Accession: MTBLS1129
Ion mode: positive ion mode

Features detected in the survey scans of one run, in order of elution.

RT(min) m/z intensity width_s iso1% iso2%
0.52 88.020 1.4e4 2 - -
0.52 273.955 1.4e4 1 - -
0.52 197.172 1.0e4 11 - -
0.52 151.034 9.1e3 7 - -
0.52 280.094 9.0e3 2 - -
0.52 229.142 3.1e3 2 - -
0.53 160.133 1.4e4 2 8 -
0.53 277.103 1.2e4 3 - -
0.53 159.969 6.5e3 5 - -
0.53 258.942 5.7e3 1 - -
0.53 136.060 4.0e3 2 - -
0.53 189.073 1.8e4 2 - -
0.53 125.070 1.5e4 3 - -
0.53 202.038 8.6e3 2 - -
0.54 515.145 1.0e4 2 41 -
0.54 361.182 1.5e4 2 15 -
0.54 346.040 1.4e4 2 - -
0.54 228.081 9.0e3 1 - -
0.54 362.010 8.6e3 1 - -
0.54 596.170 7.6e3 2 44 -
0.54 121.039 6.0e3 2 - -
0.54 358.703 5.7e3 2 - -
0.54 186.113 5.6e3 2 - -
0.54 174.149 5.5e3 2 - -
0.54 340.996 4.6e3 2 - -
0.54 452.035 4.0e3 2 - -
0.54 403.034 3.7e3 2 - -
0.54 368.991 3.7e3 2 - -
0.54 267.059 3.5e3 2 - -
0.55 144.102 5.4e3 4 - -
0.55 174.004 4.3e3 2 - -
0.55 459.011 4.2e3 2 - -
0.55 530.034 3.7e3 2 - -
0.55 421.046 3.4e3 2 - -
0.55 130.526 3.3e3 9 - -
0.55 226.961 2.2e4 3 - -
0.55 128.986 2.2e4 2 - -
0.55 136.025 1.9e4 3 - -
0.55 119.020 1.5e4 2 - -
0.55 173.013 9.4e3 2 - -
0.55 154.036 8.5e3 3 - -
0.55 387.049 7.2e3 1 - -
0.55 260.043 6.3e3 2 - -
0.55 316.987 6.2e3 2 - -
0.55 247.048 5.8e3 3 - -
0.55 249.046 5.2e3 5 - -
0.55 191.981 5.2e3 3 - -
0.55 365.006 5.1e3 3 - -
0.55 146.997 4.9e3 3 - -
0.55 371.067 4.2e3 2 38 -
0.55 180.544 4.2e3 3 - -
0.55 270.999 4.1e3 2 - -
0.55 267.983 4.0e3 3 - -
0.55 293.072 3.9e3 2 - -
0.55 161.012 3.6e3 2 - -
0.55 213.003 3.0e3 2 - -
0.56 309.049 2.0e4 3 - -
0.56 252.988 1.6e4 3 - -
0.56 278.054 1.2e4 2 - -
0.56 315.023 9.2e3 2 - -
0.56 375.010 8.4e3 2 - -
0.56 424.996 7.0e3 3 19 -
0.56 343.020 6.9e3 3 - -
0.56 393.003 6.6e3 3 - -
0.56 266.023 6.3e3 3 - -
0.56 206.034 5.7e3 3 - -
0.56 304.957 4.8e3 2 - -
0.56 244.971 4.1e3 3 - -
0.56 353.011 4.0e3 1 - -
0.56 85.510 3.0e3 3 - -
0.56 346.996 1.9e4 3 - -
0.56 377.023 4.2e3 3 - -
0.56 441.114 4.2e3 3 27 -
0.56 211.036 3.7e3 3 - -
0.57 158.505 5.9e3 3 - -
0.57 167.511 5.0e3 3 - -
0.57 183.007 4.8e3 3 - -
0.57 302.970 9.2e3 4 - -
0.57 96.045 6.3e3 2 - -
0.59 308.089 7.7e3 2 - -
0.59 283.034 3.0e3 2 - -
0.60 110.035 2.3e4 1 - -
0.60 193.004 2.1e4 3 - -
0.60 205.022 1.8e4 3 - -
0.60 272.967 1.4e4 2 - -
0.60 160.030 9.8e3 3 - -
0.60 295.067 9.6e3 3 - -
0.60 137.889 9.5e3 2 - -
0.60 156.021 6.8e3 1 - -
0.60 108.513 6.3e3 3 - -
0.60 120.019 5.7e3 3 - -
0.60 206.022 4.7e3 2 - -
0.60 216.020 4.6e3 2 - -
0.60 88.000 4.0e3 3 - -
0.60 401.063 3.1e3 2 - -
0.60 159.158 3.0e3 3 - -
0.60 237.989 1.9e4 3 - -
0.60 357.037 1.2e4 2 21 -
0.60 374.026 1.2e4 2 - -
0.60 117.520 9.3e3 3 - -
0.60 311.031 7.9e3 2 - -
0.60 409.001 7.7e3 2 19 -
0.60 239.006 5.9e3 3 - -
0.60 94.040 3.8e3 3 - -
0.60 255.997 3.1e3 2 - -
0.61 258.946 6.3e3 5 - -
0.61 126.524 3.4e3 3 - -
0.63 404.016 3.3e3 10 - -
0.63 347.022 3.5e3 5 - -
0.64 229.152 6.1e3 2 - -
0.64 286.691 3.6e3 3 - -
0.65 255.945 3.3e3 3 - -
0.66 273.955 4.0e3 4 - -
0.66 150.079 3.4e3 3 - -
0.67 282.119 1.1e4 3 12 -
0.67 150.076 3.8e3 3 - -
0.67 405.208 1.2e4 3 18 -
0.67 288.962 4.4e3 5 - -
0.67 116.511 3.2e3 3 - -
0.68 273.041 6.3e3 3 - -
0.68 167.995 4.6e3 2 - -
0.68 343.023 4.2e3 3 - -
0.68 296.031 3.6e3 4 - -
0.68 253.981 3.2e3 2 - -
0.68 334.113 1.3e4 4 - -
0.68 158.154 1.3e4 4 - -
0.68 374.104 9.4e3 4 18 -
0.68 290.135 8.8e3 4 - -
0.68 250.025 6.5e3 3 - -
0.68 223.032 5.0e3 5 - -
0.68 227.035 5.0e3 3 - -
0.68 204.544 4.1e3 5 - -
0.68 84.045 3.8e3 4 - -
0.68 241.156 3.6e3 4 - -
0.69 316.102 1.4e4 4 16 -
0.69 390.070 1.0e4 4 14 -
0.69 232.013 9.6e3 4 - -
0.69 255.006 6.9e3 5 - -
0.69 125.517 5.5e3 3 - -
0.69 195.540 5.2e3 5 - -
0.69 202.517 4.2e3 5 - -
0.69 209.023 4.1e3 2 - -
0.69 269.529 3.7e3 3 38 -
0.69 172.014 3.7e3 2 - -
0.69 286.089 3.6e3 2 - -
0.69 241.159 3.6e3 3 - -
0.69 320.947 3.5e3 5 - -
0.69 198.024 3.2e3 4 - -
0.70 229.973 3.4e3 4 - -
0.71 248.149 1.3e4 6 - -
0.71 112.978 3.7e3 11 - -
0.72 112.007 4.4e3 22 - -
0.73 220.026 3.7e3 2 - -
0.73 227.066 3.2e3 3 - -
0.73 128.951 1.8e4 202 - -
0.73 182.986 3.3e3 14 - -
0.74 126.996 3.6e3 2 - -
0.75 255.945 5.0e3 11 - -
0.75 220.023 4.1e3 6 - -
0.76 185.024 4.1e3 11 - -
0.76 96.961 3.3e3 100 - -
0.76 231.907 3.0e3 9 - -
0.76 236.073 1.9e4 7 - -
0.76 126.990 3.7e3 11 - -
0.76 241.979 3.2e3 4 - -
0.77 232.930 3.9e3 7 - -
0.77 203.036 6.1e3 6 - -
0.77 82.014 3.3e3 36 - -
0.78 130.016 3.3e3 9 - -
0.78 145.000 3.2e3 14 - -
0.78 216.086 3.1e3 10 - -
0.79 206.048 2.1e4 5 - -
0.80 257.979 4.4e3 9 - -
0.81 118.122 5.8e3 15 - -
0.81 188.034 3.0e3 4 - -
0.82 180.540 4.8e3 5 - -
0.82 213.509 4.0e3 4 - -
0.82 364.064 8.2e3 8 - -
0.82 181.025 6.2e3 4 - -
0.82 412.979 5.5e3 6 - -
0.82 402.011 3.6e3 6 - -
0.83 346.019 1.1e4 6 - -
0.83 192.008 9.7e3 6 - -
0.83 380.995 7.0e3 3 12 -
0.83 291.993 3.2e3 3 - -
0.83 203.008 1.3e4 3 - -
0.83 345.000 3.1e3 6 - -
0.84 162.530 1.7e4 6 14 -
0.84 264.051 1.0e4 4 - -
0.84 347.038 9.2e3 6 - -
0.84 210.019 7.7e3 6 - -
0.84 388.066 3.6e3 6 - -
0.84 133.050 3.3e3 5 - -
0.84 314.050 3.2e3 5 - -
0.84 172.035 3.1e3 3 27 -
0.84 135.030 3.0e3 7 - -
0.84 313.051 1.5e4 6 - -
0.84 196.987 7.4e3 6 - -
0.84 405.058 4.8e3 4 26 -
0.84 573.097 4.4e3 4 24 -
0.85 251.084 3.6e3 3 - -
0.85 397.005 3.1e3 6 - -
0.85 283.024 9.9e3 6 - -
0.86 464.096 7.6e3 3 22 -
0.86 218.151 7.1e3 12 - -
0.86 213.512 3.4e3 3 - -
0.86 95.049 2.3e4 4 7 -
0.86 266.033 2.2e4 4 - -
0.86 91.054 2.1e4 4 8 -
0.86 204.063 6.8e3 4 11 -
0.86 121.064 6.0e3 4 - -
0.86 301.076 3.9e3 7 27 -
0.86 349.988 3.2e3 5 - -
0.87 349.982 3.3e3 3 - -
0.87 241.983 3.3e3 2 - -
0.87 401.100 3.2e3 2 - -
0.87 317.999 5.2e3 4 - -
0.87 220.026 4.9e3 7 - -
0.87 615.209 4.6e3 5 - -
0.88 236.995 3.6e3 3 - -
0.88 263.111 4.0e3 7 - -
0.89 241.979 3.1e3 2 - -
0.90 344.057 1.3e4 6 - -
0.90 322.077 1.1e4 5 - -
0.90 180.516 7.8e3 6 - -
0.90 378.034 4.5e3 5 - -
0.90 129.980 3.2e3 3 - -
0.91 189.007 1.5e4 3 - -
0.91 360.023 1.2e4 5 - -
0.91 189.522 7.9e3 5 - -
0.91 304.065 5.4e3 3 - -
0.91 419.060 3.4e3 6 - -
0.92 132.102 1.7e4 3 9 -
0.92 173.029 4.3e3 3 - -
0.92 300.005 3.0e3 3 20 -
0.93 86.097 1.6e4 3 - -
0.93 279.092 8.1e3 31 27 -
0.94 248.149 1.1e4 7 - -
0.95 236.073 2.1e4 8 - -
0.96 220.023 4.9e3 3 - -
0.96 263.108 4.2e3 3 - -
0.96 236.999 3.7e3 10 - -
0.97 255.945 6.6e3 4 - -
0.97 126.995 3.5e3 3 - -
0.97 272.936 4.1e3 4 - -
0.97 218.977 3.7e3 3 - -
0.98 130.032 8.0e3 4 - -
0.98 272.933 3.4e3 4 - -
0.98 148.044 5.3e3 4 - -
1.00 319.154 7.0e3 3 15 -
1.00 234.065 6.6e3 4 - -
1.00 432.234 6.4e3 3 19 -
1.00 200.077 6.3e3 3 - -
1.00 229.087 3.1e3 3 - -
1.00 360.178 3.0e3 3 - -
1.01 347.148 8.8e3 3 - -
1.01 301.144 8.2e3 3 18 -
1.01 399.115 4.4e3 2 - -
1.01 470.184 4.0e3 3 - -
1.01 268.016 3.7e3 4 - -
1.01 364.138 3.7e3 3 - -
1.01 232.026 3.6e3 3 - -
1.01 318.014 3.3e3 3 - -
1.01 292.084 3.2e3 4 - -
1.01 300.008 6.4e3 4 - -
1.01 359.043 3.1e3 4 - -
1.02 141.001 2.2e4 1 - -
1.02 198.939 1.9e4 1 - -
1.02 77.038 1.8e4 3 - -
1.02 350.835 1.2e4 2 - -
1.02 91.053 1.1e4 3 - -
1.02 280.093 8.4e3 2 - -
1.02 192.939 4.2e3 2 - -
1.03 385.129 8.7e3 6 - -
1.03 170.065 4.3e3 4 22 -
1.03 327.057 5.0e3 6 - -
1.03 651.105 3.1e3 2 41 19
1.04 345.031 9.7e3 5 - -
1.04 613.157 9.5e3 5 28 17
1.04 484.116 6.4e3 4 23 12
1.05 326.058 2.3e4 4 25 -
1.05 355.070 3.0e3 4 - -
1.05 339.074 5.2e3 6 - -
1.05 220.026 4.4e3 2 - -
1.05 129.979 3.3e3 2 - -
1.06 126.991 4.7e3 31 - -
1.06 232.930 5.2e3 2 - -
1.07 185.023 5.0e3 15 - -
1.07 239.966 3.6e3 16 - -
1.08 220.023 5.6e3 2 - -
1.09 158.962 7.4e3 29 - -
1.10 189.007 1.2e4 3 - -
1.10 199.188 3.4e3 42 - -
1.10 216.086 3.2e3 4 - -
1.11 301.077 3.0e3 5 - -
1.12 145.000 3.7e3 18 - -
1.13 218.977 4.6e3 3 - -
1.13 271.154 3.1e3 5 - -
1.13 257.975 5.8e3 6 - -
1.13 272.936 4.4e3 3 - -
1.14 130.017 3.8e3 7 - -
1.14 239.966 3.3e3 2 - -
1.14 220.169 3.1e3 5 - -
1.14 185.559 3.0e3 10 - -
1.15 215.093 7.5e3 135 - -
1.16 357.077 3.1e3 14 - -
1.16 146.975 3.2e3 8 - -
1.17 257.979 5.5e3 2 - -
1.17 175.048 4.3e3 4 - -
1.17 101.950 4.3e3 71 - -
1.18 216.086 3.3e3 12 - -
1.18 129.980 3.9e3 7 - -
1.19 220.166 3.0e3 3 - -
1.19 218.977 4.8e3 4 - -
1.20 232.930 5.6e3 3 - -
1.20 279.910 3.7e3 14 - -
1.20 239.966 3.7e3 4 - -
1.21 255.944 8.3e3 16 - -
1.22 130.967 1.5e4 84 - -
1.22 272.933 5.0e3 6 - -
1.22 307.907 3.5e3 34 - -
1.23 165.046 7.7e3 281 - -
1.23 257.979 6.1e3 4 - -
1.23 261.898 3.0e3 4 - -
1.24 112.007 4.9e3 45 - -
1.24 289.927 3.8e3 57 - -
1.24 274.965 3.4e3 8 - -
1.25 153.067 3.4e3 4 - -
1.25 290.086 1.8e4 5 - -
1.25 145.004 3.8e3 9 - -
1.26 218.974 4.5e3 3 - -
1.26 195.962 4.9e3 7 - -
1.26 301.074 3.1e3 19 - -
1.27 257.975 6.1e3 2 - -
1.28 348.069 6.3e3 6 13 -
1.28 130.017 3.6e3 3 - -
1.28 279.092 5.8e3 4 - -
1.28 146.978 3.1e3 6 - -
1.29 255.942 7.9e3 4 - -
1.29 137.971 3.0e3 40 - -
1.29 255.010 3.6e3 27 - -
1.30 185.561 3.3e3 8 - -
1.31 357.079 3.1e3 3 - -
1.31 273.955 1.7e4 39 - -
1.31 129.979 3.8e3 7 - -
1.32 218.151 1.4e4 24 - -
1.33 218.974 4.9e3 5 - -
1.33 255.013 3.3e3 3 - -
1.34 220.166 3.9e3 8 - -
1.34 236.995 4.2e3 2 - -
1.34 145.000 3.9e3 2 - -
1.34 279.910 3.7e3 18 - -
1.34 307.905 3.3e3 6 - -
1.35 185.115 5.9e3 16 - -
1.36 255.945 8.3e3 5 - -
1.36 257.975 6.6e3 8 - -
1.36 195.961 4.9e3 4 - -
1.36 126.990 4.3e3 5 - -
1.36 182.985 3.9e3 59 - -
1.36 255.006 3.6e3 6 - -
1.37 239.966 3.8e3 18 - -
1.37 185.559 3.6e3 4 - -
1.37 129.980 3.7e3 7 - -
1.38 220.023 6.6e3 14 - -
1.38 218.977 4.5e3 10 - -
1.38 126.993 4.3e3 6 - -
1.39 274.965 3.5e3 3 - -
1.40 145.000 3.7e3 3 - -
1.40 146.975 3.3e3 5 - -
1.41 255.945 8.0e3 6 - -
1.44 241.979 3.5e3 4 - -
1.44 309.045 7.3e3 2 - -
1.45 322.053 5.3e3 8 - -
1.46 309.041 7.5e3 5 - -
1.46 370.029 6.3e3 6 - -
1.46 153.058 5.2e3 6 - -
1.46 371.050 1.3e4 6 19 4
1.46 135.030 4.9e3 5 - -
1.47 306.081 1.9e4 7 - -
1.47 574.159 1.1e4 4 26 -
1.47 237.989 6.2e3 3 - -
1.47 429.066 6.2e3 7 17 -
1.47 257.979 5.5e3 2 - -
1.47 147.037 3.0e3 6 - -
1.47 284.099 1.5e4 6 - -
1.47 279.092 6.2e3 8 - -
1.47 337.062 4.7e3 5 29 -
1.47 638.107 3.7e3 4 28 -
1.47 369.014 3.0e3 4 - -
1.48 119.035 1.1e4 6 - -
1.48 559.392 1.1e4 3 - -
1.48 193.003 7.8e3 6 - -
1.48 412.076 6.6e3 7 - -
1.48 482.997 5.4e3 6 - -
1.48 388.041 5.3e3 7 21 -
1.48 293.074 4.5e3 8 - -
1.48 216.020 4.0e3 3 - -
1.48 205.023 3.9e3 6 - -
1.48 222.043 3.8e3 2 - -
1.48 154.022 6.4e3 6 - -
